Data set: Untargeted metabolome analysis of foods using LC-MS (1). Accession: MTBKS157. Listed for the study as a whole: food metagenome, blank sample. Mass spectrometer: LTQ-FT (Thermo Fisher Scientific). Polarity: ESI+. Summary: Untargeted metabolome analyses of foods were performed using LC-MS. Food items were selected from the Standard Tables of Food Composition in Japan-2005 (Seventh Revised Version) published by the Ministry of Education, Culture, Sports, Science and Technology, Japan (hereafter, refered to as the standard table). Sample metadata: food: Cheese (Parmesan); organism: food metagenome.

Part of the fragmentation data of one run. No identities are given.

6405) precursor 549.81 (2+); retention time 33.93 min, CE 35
768.52 (1000)
769.50 (391)
449.05 (313)
855.48 (84)
770.49 (83)
896.62 (67)
440.30 (54)
449.92 (41)
856.64 (38)
727.49 (32)
897.70 (32)
437.34 (31)
533.14 (26)
244.28 (24)
857.62 (24)
239.19 (22)
838.39 (21)
525.44 (20)
532.31 (19)
354.39 (18)
355.32 (18)
514.45 (16)
372.25 (14)
337.33 (14)
485.48 (13)
419.27 (13)
837.25 (13)
384.96 (12)

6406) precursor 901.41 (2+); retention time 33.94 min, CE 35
1348.57 (1000)
1057.49 (721)
1219.52 (568)
1510.77 (372)
854.66 (321)
755.75 (310)
274.08 (202)
1510.14 (178)
292.05 (111)
529.44 (107)
948.32 (100)
610.20 (95)
453.91 (83)
880.57 (49)
1087.43 (42)
745.04 (36)
565.40 (35)
507.34 (35)
746.89 (30)
1437.92 (30)
947.64 (29)
1216.84 (27)
771.06 (27)
1360.48 (24)
879.27 (23)
1324.66 (22)
610.84 (21)
542.13 (18)

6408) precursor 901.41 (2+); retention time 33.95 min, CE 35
1348.63 (1000)
1057.53 (784)
1219.65 (652)
1510.76 (601)
610.03 (432)
854.72 (411)
755.60 (342)
1725.36 (187)
529.22 (154)
835.23 (146)
453.85 (134)
291.99 (120)
674.89 (113)
602.94 (85)
1378.64 (79)
689.78 (63)
1793.05 (59)
1758.59 (54)
746.83 (47)
948.21 (46)
1087.74 (44)
1087.11 (41)
836.18 (40)
274.18 (38)
1782.31 (35)
1730.21 (35)
366.08 (29)
657.41 (28)

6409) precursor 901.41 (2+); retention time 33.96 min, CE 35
1057.59 (1000)
992.60 (660)
674.45 (602)
1601.81 (488)
1510.78 (330)
1348.37 (307)
585.43 (204)
888.13 (189)
1755.13 (181)
746.68 (171)
837.22 (152)
1698.59 (123)
446.67 (111)
829.67 (108)
543.05 (107)
364.53 (104)
1219.75 (93)
565.52 (92)
1735.63 (89)
567.00 (75)
582.66 (74)
839.66 (74)
883.56 (71)
835.20 (68)
620.30 (63)
934.39 (62)
1771.08 (59)
583.60 (59)

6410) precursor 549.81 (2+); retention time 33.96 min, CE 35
768.48 (1000)
449.06 (499)
769.48 (448)
855.58 (105)
770.64 (75)
856.59 (59)
896.61 (58)
336.27 (48)
532.75 (46)
541.60 (46)
727.46 (40)
244.26 (36)
514.60 (35)
525.45 (35)
440.02 (32)
437.34 (31)
385.17 (30)
331.16 (22)
857.59 (22)
897.72 (21)
671.46 (20)
449.99 (20)
837.51 (19)
428.47 (19)
372.34 (18)
898.72 (11)
354.35 (11)
355.37 (11)

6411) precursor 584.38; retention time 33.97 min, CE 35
357.28 (1000)
358.34 (232)
456.30 (226)
226.03 (137)
457.28 (50)
340.25 (44)
567.46 (24)
339.20 (21)
566.83 (20)
453.32 (18)
260.17 (17)
568.31 (17)
242.28 (16)
198.19 (15)
243.22 (13)
549.49 (11)

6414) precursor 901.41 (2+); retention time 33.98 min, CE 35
755.63 (1000)
1057.49 (572)
854.57 (380)
292.11 (277)
1348.65 (273)
1510.37 (248)
1731.95 (244)
674.78 (238)
1219.80 (215)
454.05 (134)
1064.21 (128)
1752.30 (117)
742.55 (112)
972.89 (111)
948.52 (105)
883.56 (97)
337.98 (94)
468.18 (81)
1379.01 (78)
1794.51 (78)
588.41 (76)
1787.68 (75)
1803.04 (73)
1470.80 (73)
1800.37 (73)
255.16 (62)
934.75 (61)
884.66 (59)

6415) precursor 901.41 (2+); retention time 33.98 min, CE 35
1348.68 (1000)
1057.57 (664)
1219.58 (521)
854.52 (350)
1510.71 (296)
755.65 (242)
674.95 (108)
680.74 (103)
529.32 (91)
756.48 (90)
1764.91 (81)
948.24 (79)
1220.87 (76)
495.27 (71)
274.20 (67)
944.60 (65)
744.60 (62)
610.14 (62)
1780.23 (62)
1378.39 (59)
884.91 (50)
704.63 (49)
861.86 (45)
453.93 (43)
292.19 (40)
835.44 (36)
1790.31 (32)
1644.99 (31)

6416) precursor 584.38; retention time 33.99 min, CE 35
357.26 (1000)
456.39 (249)
358.24 (166)
226.12 (148)
340.27 (66)
457.44 (42)
567.44 (35)
566.40 (26)
453.33 (24)
243.13 (22)
260.15 (20)
242.21 (16)
339.21 (12)

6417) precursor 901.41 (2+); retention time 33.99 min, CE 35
1348.50 (1000)
1349.65 (936)
1057.46 (901)
1058.57 (890)
1511.65 (758)
1219.51 (671)
755.70 (628)
854.52 (621)
1220.43 (502)
1510.66 (497)
292.14 (361)
855.51 (342)
274.17 (316)
756.36 (212)
674.81 (171)
948.19 (150)
610.13 (149)
453.88 (136)
835.96 (136)
746.50 (96)
1378.72 (89)
835.15 (86)
676.61 (82)
747.31 (82)
657.38 (82)
949.26 (81)
884.65 (77)
1216.59 (73)

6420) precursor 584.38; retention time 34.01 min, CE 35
357.25 (1000)
456.39 (233)
226.08 (112)
340.32 (54)
566.39 (32)
567.42 (24)
260.15 (23)
436.22 (21)
453.37 (17)
243.10 (16)
325.22 (13)
242.05 (13)
471.35 (13)
549.24 (12)

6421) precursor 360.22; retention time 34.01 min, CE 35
247.13 (1000)
342.18 (560)
243.02 (153)
229.12 (141)
118.02 (48)
271.22 (37)
212.04 (34)
324.19 (32)
225.08 (29)
187.12 (26)
300.28 (22)
343.27 (20)
325.27 (19)
301.28 (19)
175.08 (18)
158.05 (13)
215.07 (12)

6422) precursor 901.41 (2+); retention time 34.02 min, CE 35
1349.55 (1000)
1220.47 (919)
854.85 (729)
1511.60 (701)
1057.46 (579)
1348.48 (517)
756.15 (512)
1058.43 (487)
292.09 (460)
855.66 (460)
949.84 (430)
610.53 (377)
1219.36 (340)
529.70 (316)
959.26 (237)
395.32 (228)
274.19 (184)
657.09 (171)
1014.45 (151)
786.19 (140)
730.68 (132)
758.45 (132)
1510.85 (124)
1787.92 (111)
293.17 (97)
455.16 (95)
757.57 (94)
453.99 (86)

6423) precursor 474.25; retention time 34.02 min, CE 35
343.15 (1000)
456.28 (877)
457.18 (761)
261.14 (455)
243.13 (424)
439.16 (373)
214.06 (114)
411.33 (111)
328.11 (84)
197.09 (84)
326.09 (69)
244.04 (66)
375.10 (43)
428.18 (38)
262.20 (31)
300.11 (30)
225.07 (24)
357.06 (22)
457.79 (21)
325.10 (21)
315.29 (20)
461.43 (20)
185.00 (16)
430.84 (16)
347.35 (15)
421.73 (14)
436.87 (13)
226.02 (13)

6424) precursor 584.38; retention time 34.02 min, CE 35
357.24 (1000)
456.34 (239)
358.30 (159)
226.13 (124)
340.34 (42)
567.29 (35)
457.36 (35)
566.40 (25)
453.38 (23)
260.15 (22)
242.11 (19)
243.22 (15)
341.38 (13)
339.34 (13)
418.44 (12)
436.24 (10)

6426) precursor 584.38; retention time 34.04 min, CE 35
357.27 (1000)
456.37 (246)
226.08 (137)
340.26 (61)
453.32 (45)
566.58 (44)
549.15 (29)
339.15 (24)
260.15 (22)
422.25 (20)
569.76 (14)
242.07 (14)
567.58 (14)
243.22 (13)
575.74 (11)
325.27 (10)

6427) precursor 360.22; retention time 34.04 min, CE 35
247.25 (1000)
342.09 (522)
243.03 (157)
229.11 (133)
118.06 (36)
324.16 (35)
271.23 (31)
187.16 (28)
225.05 (28)
301.16 (24)
300.23 (24)
212.08 (23)
343.29 (22)
175.17 (21)
325.33 (21)
158.03 (11)

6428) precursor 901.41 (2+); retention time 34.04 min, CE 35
1349.55 (1000)
756.12 (767)
1058.51 (602)
1057.60 (589)
1348.43 (522)
1220.66 (491)
1511.21 (478)
854.28 (381)
855.49 (254)
453.83 (175)
1511.99 (144)
1764.12 (141)
274.20 (127)
291.93 (115)
948.43 (109)
610.64 (87)
1709.56 (86)
1439.25 (72)
1219.58 (69)
756.74 (67)
944.12 (63)
1350.44 (62)
786.70 (57)
1379.56 (57)
657.25 (53)
747.18 (51)
1658.23 (48)
1788.57 (47)

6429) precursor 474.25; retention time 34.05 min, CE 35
343.12 (1000)
456.24 (771)
457.29 (651)
261.11 (342)
439.21 (322)
243.17 (311)
214.04 (125)
326.11 (119)
411.27 (116)
328.17 (69)
375.18 (56)
300.09 (54)
463.65 (48)
244.08 (46)
197.08 (41)
357.09 (27)
465.08 (23)
262.16 (23)
315.16 (17)
428.09 (16)
311.22 (15)
430.30 (13)
344.11 (12)
340.07 (12)
226.26 (11)
325.07 (11)

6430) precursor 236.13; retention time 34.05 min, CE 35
190.06 (1000)
218.07 (28)

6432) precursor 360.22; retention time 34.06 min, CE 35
247.12 (1000)
342.13 (605)
243.03 (163)
229.10 (150)
271.20 (42)
212.03 (38)
118.01 (37)
187.12 (34)
301.24 (34)
324.20 (32)
300.13 (30)
225.05 (29)
343.30 (16)
325.33 (15)
175.16 (13)

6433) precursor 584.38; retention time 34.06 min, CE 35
357.23 (1000)
456.31 (295)
226.04 (103)
567.30 (46)
340.27 (44)
453.35 (38)
242.28 (31)
566.36 (31)
418.00 (21)
339.25 (21)
568.78 (18)
243.18 (18)
402.51 (12)
260.09 (10)

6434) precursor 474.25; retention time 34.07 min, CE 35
343.16 (1000)
456.27 (803)
457.26 (571)
261.19 (380)
243.14 (361)
439.30 (305)
214.08 (127)
326.18 (110)
411.25 (84)
197.14 (82)
328.27 (62)
244.11 (37)
375.27 (36)
374.57 (33)
438.59 (29)
262.27 (24)
315.11 (24)
325.28 (22)
463.38 (21)
300.16 (19)
402.45 (18)
465.29 (17)
428.06 (16)
385.11 (16)
466.08 (15)
367.15 (14)
361.25 (14)
224.98 (14)

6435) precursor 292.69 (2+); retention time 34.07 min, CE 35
453.33 (1000)
247.06 (920)
283.99 (751)
274.90 (318)
357.34 (306)
182.03 (189)
132.00 (147)
228.17 (144)
227.10 (104)
269.61 (44)
340.33 (41)
261.30 (28)
129.02 (27)
260.14 (20)
454.29 (18)
436.39 (17)
284.73 (16)
165.00 (14)
183.23 (14)
325.28 (12)
418.27 (12)

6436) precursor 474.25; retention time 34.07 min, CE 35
344.20 (1000)
457.15 (588)
411.30 (392)
458.25 (300)
439.17 (228)
343.11 (222)
376.24 (161)
261.18 (158)
316.17 (156)
440.16 (147)
245.15 (128)
243.21 (121)
326.06 (119)
358.11 (113)
327.17 (90)
244.08 (74)
214.24 (67)
215.11 (46)
393.38 (44)
197.21 (34)
262.23 (34)
412.41 (32)
298.20 (30)
448.96 (20)
300.36 (20)
421.39 (20)
460.88 (18)
429.30 (17)

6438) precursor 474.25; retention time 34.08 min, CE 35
344.22 (1000)
457.31 (629)
456.43 (310)
411.31 (309)
343.15 (303)
439.13 (211)
316.15 (183)
261.17 (171)
458.30 (170)
243.09 (158)
376.18 (140)
327.17 (138)
358.16 (137)
326.20 (136)
440.13 (132)
262.16 (85)
214.10 (70)
429.29 (69)
245.09 (53)
244.01 (44)
197.03 (43)
298.17 (40)
362.27 (36)
375.29 (36)
412.35 (34)
215.02 (33)
329.17 (20)
228.86 (16)

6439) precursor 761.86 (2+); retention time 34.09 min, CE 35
607.35 (1000)
866.45 (815)
848.62 (479)
671.98 (446)
1231.54 (411)
1069.66 (347)
1051.56 (300)
813.95 (289)
526.26 (273)
850.06 (245)
274.20 (238)
680.68 (232)
582.18 (203)
743.69 (171)
937.85 (163)
657.14 (156)
835.08 (154)
610.71 (142)
1000.02 (140)
717.96 (138)
616.21 (135)
598.93 (127)
1213.70 (115)
387.32 (115)
411.64 (101)
697.03 (100)
762.25 (96)
1020.18 (96)

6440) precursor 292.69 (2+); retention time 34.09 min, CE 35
247.11 (1000)
453.31 (583)
283.86 (500)
275.04 (314)
182.11 (224)
357.20 (195)
131.98 (84)
228.23 (72)
340.36 (33)
284.83 (26)
261.17 (23)
227.15 (20)
269.70 (17)
257.10 (17)
264.76 (16)
106.93 (15)
454.36 (14)
373.40 (12)
173.89 (11)
201.99 (11)
286.82 (11)

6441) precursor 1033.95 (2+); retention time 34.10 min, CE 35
1964.98 (1000)
1962.76 (358)
1891.52 (254)
1942.91 (221)
1932.71 (213)
1992.50 (172)
1966.98 (127)
1976.60 (89)
1958.61 (87)
1965.72 (63)
1978.06 (62)
1946.37 (60)
1894.85 (57)
1963.75 (52)
668.43 (50)
1901.71 (50)
1924.91 (49)
1939.22 (48)
1937.05 (47)
1982.82 (44)
1951.91 (42)
1849.48 (41)
1915.97 (39)
1985.53 (39)
1991.72 (38)
1969.08 (31)
1994.65 (29)
1989.04 (25)

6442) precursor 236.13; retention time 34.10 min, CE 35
190.04 (1000)
218.09 (28)

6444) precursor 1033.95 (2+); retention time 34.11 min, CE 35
1981.54 (1000)
1119.63 (784)
1954.91 (627)
1887.71 (536)
1933.28 (380)
1991.64 (347)
1979.59 (287)
1965.97 (272)
888.33 (247)
1950.89 (171)
1986.40 (168)
1322.60 (159)
1013.62 (139)
668.47 (138)
1935.52 (136)
1613.78 (128)
1932.35 (126)
1914.17 (123)
948.37 (118)
1726.98 (110)
1993.27 (107)
742.93 (103)
1952.15 (101)
1928.04 (100)
1916.25 (98)
807.34 (96)
1917.92 (96)
1989.88 (93)

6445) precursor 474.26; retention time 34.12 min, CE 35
344.27 (1000)
457.23 (782)
343.17 (562)
456.33 (393)
411.32 (349)
439.18 (344)
261.10 (274)
243.12 (235)
326.11 (185)
458.19 (184)
316.28 (184)
376.27 (146)
440.17 (131)
358.15 (122)
327.21 (86)
244.26 (78)
214.17 (77)
429.38 (74)
197.09 (69)
245.17 (68)
262.17 (50)
362.27 (32)
328.15 (30)
412.33 (30)
215.02 (26)
393.24 (26)
375.25 (25)
225.01 (21)

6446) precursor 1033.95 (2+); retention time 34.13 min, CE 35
1994.20 (1000)
1992.43 (963)
1979.91 (797)
1869.54 (631)
1946.37 (531)
1999.12 (475)
1970.04 (443)
1968.30 (402)
1815.61 (291)
1983.74 (225)
1844.13 (174)
1988.94 (170)
1989.81 (166)
1965.20 (161)
1882.48 (139)
1914.26 (136)
1957.80 (128)
1997.39 (126)
1956.47 (111)
1910.71 (107)
1919.47 (100)
1833.39 (85)
1856.36 (83)
1991.07 (83)
1998.16 (77)
1890.81 (76)
1973.51 (76)
1933.60 (69)

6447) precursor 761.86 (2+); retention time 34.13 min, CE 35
607.32 (1000)
671.89 (934)
866.53 (573)
848.61 (556)
526.40 (330)
1051.69 (276)
1069.54 (274)
829.46 (254)
1231.81 (239)
616.06 (228)
712.86 (200)
1231.07 (182)
680.84 (176)
735.00 (144)
1213.51 (139)
680.11 (136)
292.07 (120)
953.48 (108)
657.32 (97)
1102.98 (87)
696.26 (86)
366.07 (84)
715.79 (83)
854.23 (80)
520.30 (79)
535.36 (78)
1341.96 (77)
769.35 (74)

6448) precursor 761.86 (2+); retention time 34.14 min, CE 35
866.58 (1000)
1069.59 (629)
1231.66 (614)
607.36 (582)
680.78 (423)
657.35 (310)
848.57 (307)
671.84 (281)
535.25 (242)
616.06 (169)
526.19 (160)
292.04 (138)
273.95 (135)
672.55 (111)
1407.50 (89)
366.30 (70)
495.30 (56)
744.59 (55)
1051.58 (54)
1213.23 (51)
526.96 (49)
752.79 (48)
732.99 (43)
831.66 (43)
892.98 (43)
993.00 (42)
743.42 (34)
681.67 (33)

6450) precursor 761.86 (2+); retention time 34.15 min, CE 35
1231.59 (1000)
866.61 (854)
607.37 (757)
848.35 (477)
657.32 (378)
1069.66 (356)
680.78 (277)
894.51 (193)
526.58 (166)
724.59 (165)
704.30 (164)
1407.61 (118)
698.44 (118)
744.61 (113)
745.68 (107)
1213.81 (101)
1174.80 (93)
668.49 (91)
1052.01 (88)
417.36 (85)
366.19 (82)
646.77 (77)
676.61 (68)
1332.71 (65)
535.25 (64)
274.20 (57)
505.29 (56)
453.99 (55)

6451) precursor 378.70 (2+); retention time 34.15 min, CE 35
370.00 (1000)
494.35 (574)
263.16 (341)
321.37 (189)
261.07 (139)
513.32 (117)
370.78 (110)
305.20 (78)
355.77 (77)
495.36 (75)
476.34 (58)
361.42 (53)
477.33 (49)
264.26 (46)
312.71 (44)
226.09 (43)
356.41 (39)
360.63 (36)
609.45 (32)
449.38 (29)
466.37 (26)
251.19 (21)
347.04 (21)
339.22 (19)
400.19 (18)
591.24 (16)
514.34 (16)
198.11 (14)

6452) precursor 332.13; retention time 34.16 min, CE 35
149.97 (1000)
314.11 (597)
201.17 (194)
133.05 (126)
215.02 (111)
217.15 (104)
285.93 (57)
129.18 (45)
296.25 (39)
218.07 (36)
103.96 (35)
315.26 (34)
147.10 (34)
261.24 (25)
322.45 (22)
266.03 (21)
187.13 (20)
130.13 (18)
295.25 (17)
216.02 (16)
199.15 (14)
183.21 (14)
219.08 (14)
227.24 (11)
288.47 (10)

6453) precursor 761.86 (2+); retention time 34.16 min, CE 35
866.52 (1000)
1231.59 (603)
1069.50 (490)
671.86 (451)
680.82 (441)
607.36 (421)
616.23 (227)
848.54 (204)
657.25 (200)
526.34 (197)
535.32 (193)
1213.67 (113)
291.89 (113)
495.22 (83)
672.58 (81)
747.89 (79)
681.77 (77)
274.22 (69)
526.94 (61)
715.88 (55)
1407.70 (52)
736.08 (51)
1051.67 (47)
849.58 (47)
1028.37 (42)
744.34 (39)
852.67 (37)
704.34 (31)

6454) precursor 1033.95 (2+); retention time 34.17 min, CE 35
1883.36 (1000)
1977.66 (756)
1987.59 (700)
1998.27 (594)
1975.31 (574)
1949.66 (549)
1931.01 (509)
1995.70 (433)
1944.45 (403)
1968.23 (359)
668.46 (328)
1979.13 (326)
1918.35 (325)
1933.42 (316)
1875.93 (291)
1982.86 (262)
1970.88 (224)
1984.85 (216)
1994.55 (188)
1924.82 (187)
1985.55 (168)
977.25 (167)
1963.72 (161)
1928.87 (159)
1934.14 (149)
1989.21 (148)
1976.16 (142)
1882.22 (134)

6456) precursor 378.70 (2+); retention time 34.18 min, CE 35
370.00 (1000)
494.36 (512)
263.13 (298)
355.91 (95)
261.10 (91)
513.32 (91)
321.21 (85)
495.42 (82)
476.39 (72)
305.25 (69)
370.84 (60)
360.66 (39)
226.14 (38)
477.42 (36)
264.21 (34)
609.55 (34)
466.29 (26)
361.44 (22)
296.39 (22)
339.39 (19)
244.16 (19)
312.82 (16)
321.87 (16)
347.51 (16)
357.24 (15)
449.42 (13)
305.93 (11)
363.39 (11)

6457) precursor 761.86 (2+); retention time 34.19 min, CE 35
866.49 (1000)
1231.53 (684)
680.82 (587)
607.39 (482)
1069.53 (270)
671.71 (237)
657.39 (232)
1232.58 (153)
291.93 (140)
867.41 (138)
1051.68 (134)
535.27 (125)
848.61 (117)
939.53 (100)
495.10 (98)
526.38 (98)
1070.73 (94)
274.07 (89)
616.28 (88)
704.55 (88)
744.77 (83)
682.16 (80)
672.36 (75)
878.59 (67)
500.61 (66)
954.48 (48)
366.09 (46)
313.19 (42)

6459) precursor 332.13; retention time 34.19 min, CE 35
149.93 (1000)
314.12 (535)
201.14 (138)
132.94 (134)
217.15 (125)
147.00 (71)
215.03 (64)
129.00 (46)
313.25 (38)
130.09 (37)
296.22 (36)
286.19 (33)
218.16 (32)
103.95 (29)
332.34 (26)
199.15 (24)
260.82 (20)
186.98 (19)
219.15 (19)
317.71 (19)
221.15 (13)
234.96 (12)
322.52 (12)
326.42 (12)
285.24 (11)
183.12 (11)
287.25 (11)
172.15 (11)

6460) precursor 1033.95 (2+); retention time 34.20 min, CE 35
1997.61 (1000)
1960.83 (459)
1994.39 (235)
1987.27 (214)
1975.12 (212)
1988.86 (189)
1892.88 (182)
1968.52 (178)
1959.74 (174)
1993.58 (103)
1973.70 (90)
1984.99 (58)
1982.49 (55)
1322.62 (54)
1921.55 (51)
888.30 (49)
1898.24 (45)
1992.79 (44)
1891.57 (40)
1985.82 (40)
1949.51 (37)
1860.20 (37)
1119.52 (36)
1990.11 (35)
1902.85 (30)
1851.54 (30)
1958.00 (29)
1956.28 (29)

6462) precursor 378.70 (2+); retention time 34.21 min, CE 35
369.99 (1000)
494.32 (513)
263.12 (387)
321.30 (140)
495.41 (127)
305.19 (112)
261.05 (105)
370.84 (100)
355.90 (90)
513.35 (84)
476.41 (63)
321.90 (51)
477.37 (46)
312.69 (36)
226.21 (34)
360.87 (33)
264.24 (31)
466.41 (25)
609.59 (21)
305.83 (20)
357.43 (17)
514.30 (16)
198.05 (15)
449.43 (15)
296.39 (14)
342.30 (14)
591.40 (14)
360.03 (14)

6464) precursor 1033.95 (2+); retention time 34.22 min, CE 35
1965.22 (1000)
1959.59 (427)
1880.51 (213)
1967.29 (179)
1932.57 (176)
1998.28 (163)
1954.20 (103)
1974.94 (97)
1894.84 (94)
1928.97 (93)
1952.32 (93)
1960.88 (87)
1865.10 (86)
1989.00 (75)
1931.02 (69)
1945.02 (64)
1962.14 (58)
1983.10 (54)
1996.62 (51)
1970.18 (48)
1119.68 (45)
1943.03 (45)
1910.90 (44)
1909.60 (43)
888.44 (43)
1805.78 (43)
1840.51 (39)
731.21 (38)

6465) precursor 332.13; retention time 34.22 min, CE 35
150.04 (1000)
314.20 (428)
132.97 (158)
201.13 (133)
217.16 (129)
285.91 (108)
215.05 (74)
313.42 (69)
322.87 (43)
218.05 (30)
129.01 (30)
199.31 (29)
219.18 (26)
129.99 (24)
318.09 (24)
296.26 (23)
147.09 (23)
237.98 (20)
213.07 (18)
200.08 (18)
198.65 (15)
269.29 (12)
103.80 (11)
272.03 (11)
226.25 (10)

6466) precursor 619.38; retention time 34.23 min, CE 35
341.27 (1000)
392.21 (389)
323.28 (343)
279.11 (193)
306.30 (106)
324.39 (91)
601.40 (88)
197.06 (77)
210.21 (73)
313.36 (54)
438.26 (34)
274.15 (30)
420.51 (27)
278.48 (25)
602.39 (25)
489.33 (18)
608.66 (13)
491.19 (13)
456.31 (12)
473.18 (11)
547.60 (11)
514.17 (11)

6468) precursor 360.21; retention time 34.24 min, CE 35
342.09 (1000)
247.08 (307)
243.02 (303)
117.98 (83)
324.10 (60)
225.06 (59)
229.13 (45)
215.12 (29)
301.25 (15)
271.10 (14)
325.35 (14)
300.26 (14)
343.07 (10)

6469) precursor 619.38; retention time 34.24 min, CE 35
341.35 (1000)
323.30 (443)
392.31 (373)
279.10 (321)
324.32 (98)
601.45 (93)
306.18 (87)
313.35 (86)
197.11 (56)
210.19 (48)
602.33 (42)
438.41 (36)
610.53 (23)
420.49 (23)
211.05 (19)
536.24 (17)
377.11 (15)
447.74 (12)
456.28 (12)
359.31 (12)
193.16 (11)
573.36 (11)
587.98 (11)
462.77 (11)
591.29 (10)
354.22 (10)

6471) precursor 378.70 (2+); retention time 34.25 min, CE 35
370.02 (1000)
494.36 (570)
263.08 (350)
321.33 (173)
370.88 (155)
495.32 (149)
513.30 (103)
305.39 (101)
355.79 (63)
264.21 (57)
476.33 (48)
356.44 (43)
226.19 (39)
477.44 (38)
361.06 (37)
312.81 (32)
514.37 (32)
609.44 (24)
449.38 (24)
296.54 (19)
244.22 (17)
496.33 (16)
478.46 (16)
466.28 (15)
339.26 (15)
261.03 (14)
198.06 (14)
361.95 (13)
